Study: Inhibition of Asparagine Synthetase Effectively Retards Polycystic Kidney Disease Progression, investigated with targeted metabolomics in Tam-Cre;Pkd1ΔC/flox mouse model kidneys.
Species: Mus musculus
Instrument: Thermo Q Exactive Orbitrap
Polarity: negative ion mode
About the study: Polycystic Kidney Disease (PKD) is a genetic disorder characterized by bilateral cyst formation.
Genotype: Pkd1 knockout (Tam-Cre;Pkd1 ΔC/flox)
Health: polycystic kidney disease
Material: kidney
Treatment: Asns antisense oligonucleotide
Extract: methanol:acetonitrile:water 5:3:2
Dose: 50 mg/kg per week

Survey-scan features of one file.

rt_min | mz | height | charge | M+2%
2.57 | 325.079 | 4.4e5 | - | -
2.58 | 385.100 | 5.0e5 | 1 | -
2.58 | 173.082 | 1.7e5 | - | -
2.58 | 389.281 | 1.2e5 | - | -
2.58 | 367.271 | 1.1e5 | - | -
2.58 | 74.025 | 8.6e4 | - | -
2.58 | 377.299 | 3.3e5 | - | -
2.58 | 607.513 | 2.8e5 | - | -
2.58 | 136.863 | 1.7e5 | - | -
2.58 | 413.291 | 1.0e5 | - | -
2.58 | 551.362 | 9.3e4 | - | -
2.58 | 443.260 | 8.8e4 | - | -
2.58 | 101.061 | 8.1e4 | - | -
2.58 | 136.893 | 7.9e4 | - | -
2.58 | 391.325 | 6.4e4 | - | -
2.59 | 342.273 | 2.3e5 | - | -
2.59 | 671.267 | 1.6e5 | - | -
2.59 | 753.226 | 1.2e5 | - | -
2.59 | 266.151 | 9.2e4 | - | -
2.59 | 390.295 | 7.2e4 | - | -
2.59 | 513.355 | 6.8e4 | - | -
2.59 | 160.943 | 6.3e4 | - | -
2.59 | 695.312 | 6.1e5 | 1 | -
2.59 | 389.326 | 5.8e5 | - | -
2.59 | 171.103 | 4.2e5 | - | -
2.59 | 801.626 | 2.2e5 | 1 | -
2.59 | 698.286 | 1.5e5 | - | -
2.59 | 681.296 | 1.5e5 | - | -
2.59 | 122.976 | 1.2e5 | - | -
2.59 | 611.329 | 1.1e5 | - | -
2.59 | 795.519 | 9.7e4 | - | -
2.59 | 271.119 | 8.8e4 | - | -
2.59 | 365.207 | 8.0e4 | - | -
2.59 | 169.087 | 6.8e4 | - | -
2.59 | 261.985 | 6.5e4 | - | -
2.60 | 363.210 | 2.2e5 | - | -
2.60 | 112.988 | 1.3e5 | - | -
2.60 | 671.565 | 8.3e4 | 1 | -
2.60 | 769.502 | 6.0e5 | - | -
2.60 | 539.326 | 1.5e5 | - | -
2.60 | 831.595 | 1.0e5 | - | -
2.60 | 838.560 | 1.0e5 | - | -
2.60 | 171.066 | 9.8e4 | - | -
2.60 | 309.174 | 9.4e4 | - | -
2.60 | 614.563 | 9.4e4 | - | -
2.60 | 405.286 | 9.1e4 | - | -
2.60 | 330.292 | 7.2e4 | - | -
2.60 | 159.030 | 7.0e4 | - | -
2.60 | 854.591 | 6.9e4 | - | -
2.60 | 569.497 | 3.6e5 | 1 | -
2.60 | 611.384 | 2.5e5 | - | -
2.60 | 845.545 | 1.0e5 | - | -
2.60 | 229.072 | 9.4e4 | - | -
2.60 | 203.056 | 7.6e4 | - | -
2.60 | 355.286 | 7.5e4 | - | -
2.60 | 569.329 | 7.1e4 | - | -
2.60 | 789.549 | 6.9e4 | - | -
2.60 | 852.575 | 6.8e4 | - | -
2.60 | 96.009 | 6.7e4 | - | -
2.60 | 103.040 | 6.5e4 | - | -
2.60 | 655.456 | 6.5e4 | - | -
2.60 | 257.140 | 5.8e4 | - | -
2.61 | 136.863 | 1.6e5 | - | -
2.61 | 273.134 | 8.9e4 | - | -
2.61 | 596.347 | 7.4e4 | - | -
2.61 | 83.025 | 5.4e5 | - | -
2.62 | 299.259 | 1.8e5 | - | -
2.62 | 157.087 | 1.7e5 | - | -
2.62 | 869.555 | 5.6e5 | 1 | -
2.62 | 171.139 | 1.2e5 | - | -
2.62 | 277.184 | 8.8e4 | - | -
2.63 | 843.539 | 5.7e5 | 1 | -
2.63 | 299.099 | 1.8e5 | - | -
2.63 | 612.386 | 1.1e5 | - | -
2.63 | 131.035 | 9.2e4 | - | -
2.63 | 389.274 | 8.2e4 | - | -
2.63 | 469.293 | 7.9e4 | - | -
2.63 | 151.040 | 6.8e4 | - | -
2.63 | 413.291 | 1.7e5 | - | -
2.63 | 145.051 | 8.6e4 | - | -
2.63 | 571.513 | 8.0e4 | - | -
2.63 | 827.564 | 6.6e4 | - | -
2.63 | 285.244 | 6.4e4 | - | -
2.63 | 521.387 | 6.2e4 | - | -
2.64 | 241.217 | 1.6e5 | - | -
2.64 | 408.268 | 7.8e4 | - | -
2.64 | 743.543 | 7.0e4 | - | -
2.64 | 189.040 | 5.8e4 | - | -
2.64 | 98.395 | 4.3e5 | - | -
2.64 | 375.277 | 1.4e5 | - | -
2.64 | 313.238 | 1.1e5 | - | -
2.64 | 871.561 | 9.4e4 | - | -
2.64 | 752.551 | 7.7e4 | - | -
2.64 | 586.531 | 7.2e4 | - | -
2.64 | 366.222 | 6.9e4 | - | -
2.64 | 165.041 | 6.8e4 | - | -
2.65 | 265.217 | 1.8e5 | - | -
2.65 | 585.364 | 1.4e5 | 1 | -
2.65 | 461.312 | 7.8e4 | - | -
2.65 | 243.124 | 6.2e4 | - | -
2.65 | 83.025 | 5.8e5 | - | -
2.65 | 65.015 | 8.2e4 | - | -
2.65 | 397.254 | 7.1e4 | - | -
2.65 | 98.506 | 6.2e5 | - | -
2.65 | 389.323 | 4.3e5 | - | -
2.65 | 397.332 | 2.7e5 | 1 | -
2.65 | 297.243 | 1.8e5 | - | -
2.65 | 307.195 | 7.2e4 | - | -
2.65 | 884.537 | 6.7e4 | - | -
2.66 | 99.926 | 2.9e5 | - | -
2.66 | 512.290 | 8.3e4 | - | -
2.67 | 132.868 | 6.3e5 | - | -
2.67 | 160.937 | 1.6e5 | - | -
2.67 | 279.127 | 8.0e4 | - | -
2.67 | 395.293 | 7.6e4 | - | -
2.67 | 99.009 | 6.5e4 | - | -
2.68 | 159.939 | 6.1e5 | 1 | -
2.68 | 236.096 | 3.9e5 | - | -
2.68 | 241.072 | 1.4e5 | - | -
2.68 | 255.088 | 1.3e5 | - | -
2.68 | 847.533 | 1.1e5 | 1 | -
2.68 | 695.465 | 1.0e5 | - | -
2.68 | 591.321 | 8.9e4 | - | -
2.68 | 126.936 | 8.6e4 | - | -
2.68 | 137.987 | 8.4e4 | - | -
2.68 | 369.269 | 6.9e4 | - | -
2.68 | 164.021 | 5.9e4 | - | -
2.68 | 265.148 | 6.7e5 | 1 | -
2.68 | 98.618 | 6.3e5 | - | -
2.68 | 429.213 | 5.2e5 | - | -
2.68 | 790.539 | 5.1e5 | 1 | -
2.68 | 248.080 | 4.6e5 | 2 | -
2.68 | 88.004 | 4.5e5 | - | -
2.68 | 701.594 | 3.9e5 | 1 | -
2.68 | 221.390 | 3.2e5 | - | -
2.68 | 99.926 | 3.0e5 | - | -
2.68 | 789.507 | 2.9e5 | 1 | -
2.68 | 799.550 | 2.9e5 | 1 | -
2.68 | 781.502 | 2.5e5 | - | -
2.68 | 912.569 | 2.3e5 | - | -
2.68 | 136.863 | 2.2e5 | - | -
2.68 | 441.263 | 2.2e5 | - | -
2.68 | 807.519 | 2.1e5 | - | -
2.68 | 221.640 | 1.7e5 | - | -
2.68 | 780.519 | 1.7e5 | - | -
2.68 | 725.493 | 1.7e5 | - | -
2.68 | 217.854 | 1.6e5 | - | -
2.68 | 723.497 | 1.4e5 | - | -
2.68 | 679.547 | 1.3e5 | - | -
2.68 | 443.301 | 1.1e5 | - | -
2.68 | 744.497 | 1.1e5 | - | -
2.68 | 243.087 | 1.1e5 | - | -
2.68 | 704.568 | 1.1e5 | - | -
2.68 | 199.007 | 9.8e4 | - | -
2.68 | 367.254 | 8.6e4 | - | -
2.68 | 789.549 | 7.8e4 | - | -
2.68 | 169.051 | 7.5e4 | - | -
2.68 | 194.906 | 7.4e4 | - | -
2.68 | 654.462 | 7.3e4 | - | -
2.68 | 378.302 | 6.8e4 | - | -
2.68 | 719.467 | 6.1e4 | - | -
2.69 | 80.917 | 6.6e5 | - | -
2.69 | 777.625 | 1.4e5 | 1 | -
2.69 | 299.259 | 1.3e5 | - | -
2.69 | 323.190 | 9.7e4 | - | -
2.69 | 259.082 | 8.6e4 | - | -
2.69 | 78.919 | 6.3e5 | - | -
2.69 | 180.034 | 3.6e5 | - | -
2.69 | 339.209 | 3.0e5 | - | -
2.69 | 285.098 | 6.5e4 | - | -
2.69 | 135.971 | 6.2e4 | - | -
2.69 | 140.986 | 7.6e4 | - | -
2.70 | 196.029 | 1.2e5 | - | -
2.70 | 146.035 | 1.1e5 | - | -
2.70 | 277.184 | 1.0e5 | - | -
2.70 | 713.494 | 9.1e4 | - | -
2.70 | 720.490 | 8.3e4 | - | -
2.70 | 693.472 | 7.2e4 | - | -
2.70 | 833.519 | 7.2e4 | - | -
2.70 | 202.076 | 6.0e4 | - | -
2.71 | 134.865 | 3.5e5 | - | -
2.71 | 465.084 | 2.0e5 | - | -
2.71 | 160.937 | 1.4e5 | - | -
2.71 | 467.082 | 1.1e5 | - | -
2.71 | 429.108 | 6.0e5 | 1 | 18
2.71 | 526.294 | 7.1e4 | - | -
2.71 | 787.532 | 6.8e4 | - | -
2.71 | 343.268 | 6.0e4 | - | -
2.72 | 329.249 | 4.0e5 | 1 | -
2.72 | 138.860 | 5.9e4 | - | -
2.72 | 723.981 | 6.8e4 | 2 | -
2.72 | 599.380 | 6.5e4 | - | -
2.72 | 341.270 | 6.0e4 | - | -
2.72 | 85.057 | 5.8e4 | - | -
2.73 | 719.487 | 2.0e5 | - | -
2.73 | 367.270 | 1.2e5 | - | -
2.73 | 539.326 | 1.1e5 | - | -
2.73 | 687.579 | 1.0e5 | - | -
2.73 | 405.304 | 8.7e4 | - | -
2.73 | 249.153 | 6.3e4 | - | -
